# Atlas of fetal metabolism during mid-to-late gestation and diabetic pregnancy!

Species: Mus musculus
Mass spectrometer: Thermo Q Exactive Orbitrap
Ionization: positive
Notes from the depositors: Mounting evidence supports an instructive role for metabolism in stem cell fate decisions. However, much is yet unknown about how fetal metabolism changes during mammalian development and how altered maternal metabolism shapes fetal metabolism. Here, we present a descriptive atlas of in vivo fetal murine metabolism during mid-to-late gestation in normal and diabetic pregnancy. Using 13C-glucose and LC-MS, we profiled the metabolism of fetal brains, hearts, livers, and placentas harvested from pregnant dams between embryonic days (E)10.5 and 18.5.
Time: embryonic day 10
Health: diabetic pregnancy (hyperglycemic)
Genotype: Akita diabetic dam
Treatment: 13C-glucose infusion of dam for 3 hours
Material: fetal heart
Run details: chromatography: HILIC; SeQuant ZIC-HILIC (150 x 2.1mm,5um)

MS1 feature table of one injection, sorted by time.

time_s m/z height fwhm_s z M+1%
378 333.169 1.2e6 26 1 10
378 163.110 6.6e5 23 - -
381 146.118 2.9e6 26 1 7
381 162.107 1.2e6 23 - -
381 162.120 1.1e6 16 - -
381 549.224 9.6e5 29 1 32
381 162.092 8.8e5 13 1 10
381 162.084 5.8e5 23 1 8
381 162.104 5.1e5 23 - -
385 162.060 6.9e5 20 - -
385 162.169 5.0e5 26 1 21
385 162.100 3.9e5 23 - -
388 175.108 2.6e6 23 1 8
388 166.054 1.6e6 23 1 6
388 260.075 4.8e5 23 1 10
388 220.082 4.5e5 39 1 8
391 104.071 2.3e6 55 1 4
404 205.069 1.4e6 16 1 10
407 158.154 1.3e6 22 1 9
407 168.077 8.1e5 19 1 8
411 183.087 3.2e6 16 1 9
411 284.135 1.9e6 29 1 18
411 199.037 1.4e6 26 1 5
411 200.113 9.4e5 16 1 10
411 247.058 5.9e5 26 1 7
414 713.068 1.2e6 16 1 12
414 711.071 9.6e5 19 1 13
414 210.098 6.6e5 19 1 11
414 159.052 5.1e5 13 - -
414 717.062 5.1e5 19 1 7
414 709.074 4.8e5 19 - -
414 165.076 3.3e5 16 1 10
417 212.096 2.7e7 35 1 8
417 198.098 7.7e6 16 1 13
417 282.119 1.9e6 16 1 20
417 180.087 1.3e6 25 1 14
417 228.108 1.2e6 19 1 13
417 302.071 4.2e5 16 1 13
417 223.093 4.0e5 19 1 19
417 239.139 4.0e5 65 - -
420 120.066 2.4e7 16 1 0
420 252.108 1.5e6 19 1 19
420 102.056 1.4e6 16 1 5
420 121.069 1.1e6 16 1 11
420 171.113 9.8e5 153 - -
420 142.048 9.0e5 16 - -
420 204.118 7.9e5 16 - -
420 233.064 4.9e5 16 1 11
420 74.061 4.8e5 16 - -
420 234.098 4.3e5 16 1 23
420 290.135 4.1e5 19 1 14
420 201.108 3.7e5 16 - -
420 191.103 3.3e5 19 - -
423 203.053 2.1e6 22 1 13
423 263.074 4.5e5 16 - -
426 90.056 1.1e6 10 - -
426 234.078 9.4e5 19 1 7
426 362.084 6.7e5 26 1 11
426 106.087 4.2e5 22 - -
430 132.066 5.0e6 13 1 6
430 280.093 1.6e6 13 1 9
430 336.088 7.5e5 22 1 11
430 258.068 3.3e5 22 - -
433 258.111 6.0e7 26 1 9
433 93.066 9.2e5 10 - -
433 132.036 5.7e5 10 - -
433 383.087 4.9e5 22 1 11
436 132.116 3.6e5 16 - -
436 258.155 3.4e5 26 - -
439 90.056 1.8e7 22 1 7
439 93.066 1.8e6 16 - -
439 132.058 1.0e6 38 - -
439 309.130 9.9e5 29 1 25
439 132.072 8.1e5 22 - -
439 132.073 6.2e5 22 - -
439 148.004 4.2e5 48 - -
439 280.264 3.9e5 45 1 20
439 128.018 3.4e5 13 - -
442 132.077 1.2e8 25 1 0
442 133.080 5.4e6 16 1 1
442 215.070 2.3e6 19 1 7
442 133.074 1.3e6 22 1 6
442 230.096 1.0e6 22 1 11
442 465.100 5.7e5 16 1 14
442 590.115 3.7e5 16 1 16
442 79.022 3.5e5 150 - -
446 108.012 9.2e5 10 - -
449 126.022 2.7e7 25 1 2
449 251.037 3.6e6 19 1 4
449 143.049 2.7e6 25 - -
449 147.091 6.6e5 25 - -
449 147.057 6.5e5 13 - -
449 147.096 4.8e5 19 - -
449 376.052 4.5e5 19 - -
452 147.082 4.2e5 26 - -
455 110.028 5.3e6 22 1 2
455 235.042 7.4e5 25 - -
458 147.077 9.7e7 26 1 8
458 130.050 1.1e7 29 1 9
458 348.071 2.6e6 22 1 11
458 148.074 7.5e5 26 1 11
458 293.146 5.8e5 19 1 16
458 84.045 3.7e5 22 - -
458 358.165 3.3e5 29 - -
462 664.118 1.9e6 22 1 26
462 147.123 8.5e5 16 1 7
462 147.083 6.7e5 26 - -
462 332.562 6.4e5 22 2 31
465 133.061 3.8e6 26 1 5
468 446.188 2.8e6 23 1 18
474 156.077 1.1e7 44 1 7
474 104.071 1.3e6 25 1 5
474 110.072 3.8e5 53 - -
481 288.075 1.8e6 25 1 17
484 106.051 1.7e6 25 1 6
484 76.040 8.9e5 15 1 4
484 216.064 6.9e5 22 - -
484 176.104 6.0e5 9 - -
484 471.142 4.3e5 19 1 24
486 262.051 2.7e6 35 1 3
486 184.071 2.0e6 29 - -
486 184.141 1.2e6 15 1 7
486 184.041 5.9e5 22 - -
486 184.005 5.2e5 9 1 19
486 184.109 4.5e5 22 - -
486 184.090 3.8e5 22 - -
486 79.022 3.8e5 261 - -
490 184.074 1.7e8 25 1 6
490 148.061 2.6e7 25 1 15
490 367.140 1.7e7 19 1 10
490 395.162 1.6e6 19 1 14
490 427.107 9.9e5 19 1 12
490 185.071 5.8e5 25 - -
490 353.109 4.1e5 19 1 20
493 399.145 2.0e6 25 1 17
493 206.056 1.3e6 25 1 6
493 184.065 1.1e6 25 - -
493 184.048 7.5e5 22 1 6
493 184.063 4.0e5 25 - -
493 184.056 3.8e5 22 - -
496 176.104 1.9e6 23 1 7
496 184.102 8.4e5 25 1 6
499 176.056 1.1e6 19 1 8
503 162.077 3.1e6 19 1 6
506 134.045 6.0e6 22 1 16
509 245.114 6.2e5 19 1 15
509 489.116 3.5e5 19 1 16
512 310.114 4.8e5 19 1 29
515 276.120 1.4e6 19 1 12
522 212.044 5.9e6 19 1 4
522 608.090 9.5e5 19 1 27
522 104.071 6.1e5 244 - -
522 318.130 5.2e5 62 1 21
522 423.080 4.9e5 13 1 8
522 625.117 3.5e5 19 1 26
525 231.098 4.6e5 16 1 12
535 400.146 3.9e5 23 1 15
538 142.027 4.5e6 23 1 2
538 283.046 8.9e5 16 1 5
538 164.009 5.0e5 23 - -
551 104.108 8.4e6 13 1 0
555 104.108 9.1e6 23 1 0
555 105.111 5.1e5 20 1 4
578 584.090 3.8e5 20 1 29
595 278.064 4.2e5 21 1 15
599 203.151 2.3e6 21 1 8
620 309.166 5.8e5 24 1 15
623 613.161 2.7e6 17 1 25
623 635.143 4.4e5 17 1 26
627 307.084 3.5e5 17 2 23
637 189.160 5.1e5 23 1 9
643 369.250 3.3e5 27 1 19
650 357.250 3.5e5 31 1 18
657 191.140 3.3e5 21 1 8
663 133.098 4.3e6 25 1 0
663 116.071 9.9e5 25 1 5
663 115.087 3.6e5 25 1 5
671 196.119 7.8e5 32 1 8
681 161.129 1.2e6 25 1 8
716 147.113 1.1e7 11 1 13
723 147.113 2.1e7 17 1 0
723 130.087 1.1e6 24 1 8
723 169.095 1.0e6 27 - -
723 358.201 9.6e5 20 1 13
723 293.219 4.5e5 17 1 14
740 175.119 4.6e6 10 - -
746 79.022 3.4e5 47 - -
753 175.119 1.9e7 27 1 7
774 189.135 1.2e6 28 1 7
939 79.022 3.8e5 193 - -
949 234.078 4.0e5 133 1 8
952 128.915 3.6e5 22 - -
955 128.954 4.6e7 25 1 1
955 168.946 2.3e7 22 1 1
955 234.918 1.3e7 19 1 2
955 296.919 7.6e6 19 1 4
955 274.911 7.6e6 19 1 3
955 318.901 5.2e6 19 1 4
955 380.901 3.7e6 19 1 5
955 274.936 3.3e6 22 1 4
955 358.919 2.9e6 19 1 4
955 526.884 2.7e6 19 1 8
955 212.936 2.7e6 19 1 3
955 340.883 2.7e6 19 1 4
955 106.972 2.1e6 25 1 1
955 402.883 1.9e6 19 1 5
955 252.929 1.8e6 19 1 2
955 464.884 1.6e6 19 1 8
955 548.866 1.4e6 19 1 6
955 486.866 1.2e6 19 1 5
955 632.849 1.1e6 19 1 9
955 380.875 1.1e6 19 1 4
955 424.865 9.9e5 19 1 4
955 610.867 9.6e5 19 1 10
955 442.902 9.4e5 19 1 6
955 716.831 7.8e5 22 1 11
955 446.847 7.2e5 19 1 5
955 570.848 6.9e5 19 1 9
955 694.849 6.5e5 19 1 9
955 800.814 5.6e5 22 1 12
955 654.831 5.0e5 19 1 9
955 778.832 4.2e5 19 1 10
955 208.939 4.1e5 22 - -
955 884.796 3.8e5 19 1 15
955 508.848 3.4e5 19 1 6
965 290.885 1.2e6 17 1 2
965 334.874 8.6e5 20 1 3
965 396.875 5.8e5 20 1 4
965 542.858 5.4e5 20 1 6
965 356.856 4.7e5 20 - -
965 268.903 3.4e5 20 - -
968 184.920 4.3e6 24 1 1
968 250.892 2.4e6 20 1 2
968 312.893 1.2e6 20 1 4
968 228.910 7.0e5 20 - -
968 290.911 4.4e5 24 - -
968 374.893 3.6e5 20 - -
972 144.928 1.3e7 27 1 1
972 266.866 9.8e5 20 1 2
972 328.867 4.6e5 20 - -
972 306.859 3.8e5 24 - -
975 160.902 4.7e6 24 1 1
975 78.956 1.7e6 21 - -
975 200.894 1.5e6 24 - -
975 122.946 4.5e5 27 - -
975 282.840 3.2e5 17 - -
978 94.930 7.3e5 21 - -
978 176.876 6.7e5 21 - -
978 250.051 4.3e5 56 1 8
985 112.980 3.7e5 31 - -
1186 79.022 3.9e5 21 - -
1370 276.196 1.1e6 23 1 18
1370 290.269 3.3e5 20 1 16
1387 202.181 4.5e5 38 1 11
